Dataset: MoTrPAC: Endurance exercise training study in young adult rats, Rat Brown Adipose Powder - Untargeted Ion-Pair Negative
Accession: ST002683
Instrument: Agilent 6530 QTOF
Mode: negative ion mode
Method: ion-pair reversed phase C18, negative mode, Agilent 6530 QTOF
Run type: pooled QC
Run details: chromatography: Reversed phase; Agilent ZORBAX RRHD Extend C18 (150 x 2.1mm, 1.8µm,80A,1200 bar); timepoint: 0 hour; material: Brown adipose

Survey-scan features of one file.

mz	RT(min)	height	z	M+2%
461.045	6.66	3.6e3	-	-
431.148	6.66	3.5e3	-	-
543.046	6.66	3.5e3	-	-
605.050	6.66	3.3e3	-	-
583.060	6.66	3.3e3	-	-
132.923	6.66	3.3e3	-	-
196.895	6.66	2.6e3	-	-
391.081	6.66	2.6e3	-	-
191.019	6.66	2.6e3	-	-
225.064	6.66	2.3e3	-	-
545.046	6.66	2.3e3	-	-
589.078	6.66	2.2e3	-	-
146.983	6.66	2.2e3	-	-
599.034	6.66	2.1e3	-	-
474.967	6.66	2.1e3	-	-
443.074	6.67	8.1e3	-	-
130.944	6.67	7.8e3	-	-
141.017	6.67	5.7e3	-	-
271.036	6.67	4.7e3	-	-
422.998	6.67	3.9e3	-	-
423.024	6.67	3.7e3	-	-
505.139	6.67	3.7e3	-	-
399.026	6.67	3.0e3	-	-
99.926	6.67	2.8e3	-	-
421.006	6.67	2.8e3	-	-
307.068	6.67	2.7e3	-	-
116.050	6.67	2.7e3	-	-
287.080	6.67	2.6e3	-	-
445.067	6.67	2.5e3	-	-
505.003	6.67	2.4e3	-	-
92.928	6.67	2.3e3	-	-
480.983	6.67	2.2e3	-	-
1051.947	6.67	2.1e3	-	-
305.024	6.67	2.1e3	-	-
103.040	6.69	3.6e3	-	-
385.049	6.69	3.3e3	-	-
417.005	6.69	2.8e3	-	-
550.993	6.71	4.9e3	-	-
421.068	6.71	4.6e3	-	-
274.991	6.71	4.2e3	-	-
283.020	6.71	3.2e3	-	-
432.983	6.71	3.2e3	-	-
290.965	6.71	3.2e3	-	-
335.013	6.71	3.1e3	-	-
468.992	6.71	2.8e3	-	-
495.046	6.71	2.3e3	-	-
566.959	6.71	2.2e3	-	-
253.010	6.72	9.9e3	-	-
350.978	6.72	8.9e3	-	-
268.978	6.72	6.3e3	-	-
713.047	6.72	5.6e3	-	-
647.014	6.72	4.9e3	-	-
641.000	6.72	4.0e3	-	-
1013.021	6.72	3.9e3	-	-
850.971	6.72	3.5e3	-	-
907.042	6.72	3.3e3	-	-
1038.949	6.72	3.3e3	-	-
841.007	6.72	3.2e3	-	-
437.056	6.72	3.1e3	-	-
834.995	6.72	3.0e3	-	-
478.947	6.72	2.9e3	-	-
529.004	6.72	2.7e3	-	-
946.989	6.72	2.6e3	-	-
471.000	6.72	2.5e3	-	-
1101.031	6.72	2.1e3	-	-
386.985	6.74	9.8e3	-	-
819.028	6.74	8.7e3	1	-
1185.037	6.74	5.9e3	1	-
656.973	6.74	4.7e3	-	-
1007.006	6.74	4.1e3	-	-
1079.057	6.74	4.0e3	-	-
420.922	6.74	3.8e3	-	-
813.010	6.74	3.7e3	-	-
885.062	6.74	3.5e3	-	-
1104.989	6.74	2.6e3	-	-
650.959	6.74	2.5e3	-	-
401.023	6.74	2.3e3	-	-
768.959	6.74	2.0e3	-	-
570.954	6.76	9.9e3	1	45
828.988	6.76	6.9e3	1	21
1179.020	6.76	5.9e3	1	-
328.996	6.76	5.9e3	-	-
985.024	6.76	5.6e3	1	-
574.965	6.76	4.7e3	-	-
250.973	6.76	4.5e3	-	-
470.900	6.76	4.5e3	-	-
1163.053	6.76	3.6e3	-	-
1083.987	6.76	3.5e3	-	-
744.969	6.76	3.4e3	-	-
1194.995	6.76	3.3e3	1	94
464.926	6.76	3.1e3	-	-
468.900	6.76	3.0e3	-	-
570.282	6.76	2.9e3	-	-
764.948	6.76	2.7e3	-	-
178.884	6.76	2.5e3	-	-
1106.976	6.76	2.4e3	-	-
668.931	6.76	2.3e3	-	-
1157.035	6.76	2.3e3	-	-
634.992	6.77	1.0e4	-	-
742.969	6.77	8.8e3	-	-
398.940	6.77	8.7e3	1	50
914.981	6.77	8.3e3	1	-
746.978	6.77	8.0e3	1	-
925.007	6.77	7.7e3	1	15
1108.978	6.77	7.5e3	1	-
1112.987	6.77	7.5e3	1	19
286.948	6.77	6.8e3	-	-
936.963	6.77	4.7e3	1	-
1016.968	6.77	4.5e3	-	-
1022.985	6.77	3.8e3	1	54
592.936	6.77	3.8e3	-	-
822.972	6.77	3.6e3	-	-
1188.981	6.77	3.6e3	1	-
1130.957	6.77	3.5e3	-	-
994.985	6.77	3.2e3	-	-
1001.000	6.77	2.8e3	-	-
458.962	6.77	2.7e3	-	-
642.914	6.77	2.5e3	-	-
666.058	6.77	2.3e3	-	-
469.902	6.77	2.2e3	-	-
881.039	6.77	2.1e3	-	-
1105.979	6.77	2.1e3	-	-
940.973	6.79	3.6e3	-	-
380.979	6.79	3.5e3	-	-
288.943	6.79	3.1e3	-	-
482.102	6.79	2.8e3	-	-
467.899	6.79	2.7e3	-	-
844.955	6.79	2.6e3	-	-
502.988	6.81	6.2e3	-	-
752.995	6.81	4.0e3	-	-
504.986	6.81	2.7e3	-	-
435.020	6.82	7.4e3	-	-
373.023	6.82	7.1e3	-	-
506.998	6.82	5.3e3	-	-
395.004	6.82	4.5e3	-	-
261.029	6.82	4.3e3	-	-
524.969	6.82	3.5e3	-	-
352.955	6.82	3.3e3	-	-
679.010	6.82	3.1e3	-	-
513.015	6.82	2.8e3	-	-
580.983	6.82	2.0e3	-	-
229.069	6.84	1.0e4	-	-
491.031	6.84	9.8e3	1	-
263.007	6.84	9.8e3	-	-
367.054	6.84	9.7e3	1	39
379.039	6.84	6.5e3	-	-
439.030	6.84	6.4e3	-	-
349.082	6.84	5.8e3	-	-
305.056	6.84	5.7e3	-	-
457.004	6.84	5.3e3	-	-
543.077	6.84	4.6e3	-	-
445.049	6.84	4.5e3	-	-
218.981	6.84	4.2e3	-	-
611.044	6.84	4.1e3	-	-
437.017	6.84	3.7e3	-	-
217.002	6.84	3.6e3	-	-
265.003	6.84	3.5e3	-	-
499.051	6.84	3.1e3	-	-
561.051	6.84	2.9e3	-	-
313.006	6.84	2.4e3	-	-
319.017	6.84	2.4e3	-	-
688.051	6.86	4.9e3	-	-
387.057	6.86	3.1e3	-	-
1039.102	6.87	3.9e3	-	-
943.079	6.87	2.4e3	-	-
1061.085	6.89	2.3e3	-	-
981.019	6.91	8.0e3	1	-
639.042	6.91	2.5e3	-	-
498.058	6.92	4.4e3	-	-
667.075	6.92	4.0e3	-	-
1040.110	6.92	3.0e3	-	-
987.039	6.94	2.8e3	-	-
360.013	6.96	3.5e3	-	-
338.066	6.97	4.9e3	-	-
432.043	6.97	4.6e3	-	-
456.017	6.97	4.3e3	-	-
365.002	6.97	3.4e3	-	-
538.022	6.97	3.2e3	-	-
588.088	6.97	2.8e3	-	-
560.008	6.97	2.0e3	-	-
96.970	6.99	5.4e3	-	-
310.101	6.99	3.2e3	-	-
304.981	6.99	2.8e3	-	-
301.969	6.99	2.3e3	-	-
423.027	7.00	9.0e3	1	-
78.959	7.00	6.8e3	-	-
110.986	7.00	4.4e3	-	-
259.022	7.00	3.5e3	-	-
368.154	7.00	2.9e3	-	-
382.051	7.00	2.8e3	-	-
308.929	7.00	2.0e3	-	-
372.961	7.02	5.1e3	-	-
454.963	7.02	3.6e3	-	-
346.296	7.02	3.2e3	-	-
424.938	7.02	2.6e3	-	-
446.097	7.02	2.5e3	-	-
402.957	7.02	2.4e3	-	-
117.929	7.02	2.1e3	-	-
310.925	7.02	2.1e3	-	-
350.978	7.04	6.4e3	-	-
290.959	7.04	5.2e3	-	-
276.941	7.04	5.1e3	-	-
432.979	7.04	4.1e3	-	-
296.973	7.04	3.6e3	-	-
274.991	7.04	3.3e3	-	-
350.108	7.04	3.1e3	-	-
253.010	7.04	3.0e3	-	-
100.934	7.04	2.9e3	-	-
134.895	7.04	2.7e3	-	-
482.979	7.04	2.6e3	-	-
392.963	7.04	2.6e3	-	-
460.976	7.04	2.4e3	-	-
335.011	7.04	2.3e3	-	-
378.977	7.04	2.0e3	-	-
61.989	7.05	8.3e3	-	-
132.924	7.05	6.5e3	-	-
356.995	7.05	3.6e3	-	-
99.926	7.05	3.1e3	-	-
434.951	7.05	2.9e3	-	-
242.965	7.05	2.6e3	-	-
268.976	7.05	2.5e3	-	-
472.938	7.05	2.2e3	-	-
229.012	7.07	4.7e3	-	-
119.947	7.07	3.5e3	-	-
514.981	7.07	2.7e3	-	-
580.986	7.09	4.0e3	-	-
438.993	7.09	2.8e3	-	-
334.977	7.09	2.6e3	-	-
556.968	7.09	2.6e3	-	-
236.948	7.09	2.1e3	-	-
463.012	7.10	5.1e3	-	-
282.958	7.10	3.7e3	-	-
516.955	7.10	3.7e3	-	-
416.979	7.10	3.3e3	-	-
474.967	7.10	3.3e3	-	-
115.921	7.10	3.2e3	-	-
223.020	7.10	2.9e3	-	-
400.977	7.10	2.9e3	-	-
469.028	7.10	2.6e3	-	-
143.992	7.10	2.4e3	-	-
408.980	7.10	2.2e3	-	-
476.963	7.10	2.0e3	-	-
505.001	7.12	7.5e3	1	-
340.996	7.12	7.3e3	1	-
398.982	7.12	7.1e3	-	-
498.984	7.12	6.2e3	1	-
236.971	7.12	5.5e3	-	-
387.025	7.12	5.1e3	-	-
316.979	7.12	4.8e3	-	-
480.985	7.12	4.7e3	1	-
522.969	7.12	3.8e3	-	-
440.960	7.12	3.5e3	-	-
456.995	7.12	3.3e3	-	-
587.004	7.12	3.2e3	-	-
598.957	7.12	2.6e3	-	-
305.023	7.14	5.1e3	-	-
358.946	7.14	4.5e3	-	-
374.992	7.14	4.1e3	-	-
243.028	7.14	3.1e3	-	-
714.165	7.14	3.0e3	-	-
347.011	7.14	2.8e3	-	-
176.988	7.14	2.7e3	-	-
518.951	7.14	2.1e3	-	-
1086.138	7.15	5.0e3	1	-
856.099	7.15	3.4e3	-	-
178.018	7.15	2.7e3	-	-
880.032	7.15	2.0e3	-	-
774.097	7.17	7.4e3	1	-
906.135	7.17	3.7e3	-	-
969.186	7.17	3.0e3	1	-
796.072	7.17	2.5e3	-	-
270.932	7.17	2.4e3	-	-
783.062	7.17	2.3e3	-	-
864.125	7.17	2.2e3	-	-
1012.630	7.19	7.8e3	2	-
892.120	7.19	7.4e3	1	16
700.075	7.19	3.7e3	-	-
559.028	7.19	3.5e3	-	-
963.156	7.19	2.4e3	-	-
657.993	7.19	2.0e3	-	-
408.012	7.20	3.0e3	-	-
356.059	7.22	3.5e3	-	-
982.152	7.24	8.3e3	1	-
673.093	7.24	4.2e3	2	-
603.049	7.24	3.3e3	-	-
681.075	7.24	3.2e3	2	-
793.170	7.24	2.7e3	-	-
951.606	7.24	2.3e3	-	-
1015.639	7.27	9.0e3	2	-
698.078	7.27	8.4e3	1	-
576.030	7.27	7.7e3	-	-
319.044	7.27	7.6e3	-	-
638.025	7.27	7.1e3	1	-
1006.151	7.27	5.0e3	-	-
922.131	7.27	4.4e3	-	-
1023.621	7.27	3.9e3	1	-
962.598	7.27	3.3e3	-	-
1064.627	7.27	3.3e3	2	-
578.026	7.27	3.2e3	-	-
655.995	7.27	3.0e3	-	-
551.045	7.27	2.2e3	-	-
1024.124	7.27	2.2e3	2	-
943.624	7.27	2.1e3	-	-
559.530	7.27	2.1e3	-	-
778.041	7.27	2.0e3	-	-
720.052	7.29	1.0e4	1	-
954.615	7.29	5.3e3	2	-
726.041	7.29	4.6e3	-	-
802.030	7.29	3.9e3	1	-
722.061	7.29	3.7e3	-	-
820.091	7.29	3.6e3	-	-
804.045	7.29	2.5e3	-	-
766.087	7.29	2.4e3	-	-
965.604	7.29	2.3e3	-	-
800.028	7.29	2.1e3	1	-
119.947	7.30	2.9e3	-	-
1007.136	7.34	9.9e3	1	13
222.952	7.34	2.7e3	-	-
1023.101	7.34	2.2e3	-	-
237.953	7.34	2.1e3	-	-
407.022	7.35	8.2e3	1	-
219.978	7.35	4.7e3	-	-
465.986	7.35	2.3e3	-	-
319.954	7.35	2.2e3	-	-
645.096	7.37	6.6e3	1	-
143.992	7.37	5.3e3	-	-
425.973	7.37	2.9e3	-	-
385.039	7.37	2.5e3	-	-
301.981	7.37	2.5e3	-	-
507.976	7.37	2.4e3	-	-
404.047	7.39	7.0e3	1	-
426.028	7.39	5.9e3	-	-
259.022	7.39	3.7e3	-	-
421.971	7.39	3.3e3	-	-
667.079	7.39	2.6e3	-	-
502.015	7.39	2.6e3	-	-
482.991	7.39	2.2e3	-	-
442.001	7.39	2.2e3	-	-
343.970	7.39	2.1e3	-	-
546.990	7.39	2.0e3	-	-
480.985	7.40	5.5e3	-	-
344.026	7.40	4.1e3	-	-
508.030	7.40	2.6e3	1	-
258.991	7.40	2.4e3	-	-
420.016	7.40	2.3e3	-	-
476.968	7.40	2.0e3	-	-
505.001	7.42	8.2e3	1	-
358.947	7.42	5.0e3	-	-
580.990	7.42	3.4e3	-	-
119.947	7.42	3.2e3	-	-
538.999	7.42	2.6e3	-	-
318.976	7.42	2.4e3	-	-
511.011	7.42	2.1e3	-	-
450.989	7.42	2.1e3	-	-
173.014	7.42	2.0e3	-	-
587.003	7.44	3.9e3	-	-
522.968	7.44	3.6e3	-	-
580.985	7.44	3.3e3	-	-
383.984	7.44	3.2e3	-	-
469.029	7.44	3.1e3	-	-
434.952	7.44	3.1e3	-	-
347.012	7.44	2.7e3	-	-
356.994	7.44	2.5e3	-	-
540.974	7.44	2.4e3	-	-
382.011	7.44	2.1e3	-	-
340.996	7.45	8.3e3	-	-
463.013	7.45	7.1e3	1	-
236.972	7.45	4.6e3	-	-
598.955	7.45	2.9e3	-	-
327.001	7.45	2.6e3	-	-
282.959	7.45	2.5e3	-	-
622.968	7.45	2.1e3	-	-
171.987	7.47	4.3e3	-	-
409.002	7.47	3.7e3	-	-
176.989	7.47	2.6e3	-	-
333.017	7.47	2.5e3	-	-
546.985	7.47	2.2e3	-	-
526.979	7.47	2.0e3	-	-
506.990	7.49	2.0e3	-	-
187.982	7.50	5.6e3	-	-
425.000	7.50	5.4e3	-	-
113.023	7.50	4.7e3	-	-
474.969	7.50	3.9e3	-	-
442.975	7.50	3.9e3	-	-
115.997	7.50	3.4e3	-	-
384.987	7.50	2.5e3	-	-
349.012	7.50	2.5e3	-	-
342.996	7.52	4.3e3	-	-
85.028	7.52	3.7e3	-	-
213.003	7.52	3.0e3	-	-
75.010	7.52	3.0e3	-	-
600.970	7.52	2.6e3	-	-
386.991	7.52	2.5e3	-	-
512.975	7.52	2.0e3	-	-
189.009	7.54	4.7e3	-	-
476.105	7.54	3.5e3	-	-
157.013	7.54	3.2e3	-	-
185.007	7.54	2.9e3	-	-
413.086	7.54	2.6e3	-	-
1024.007	7.54	2.4e3	-	-
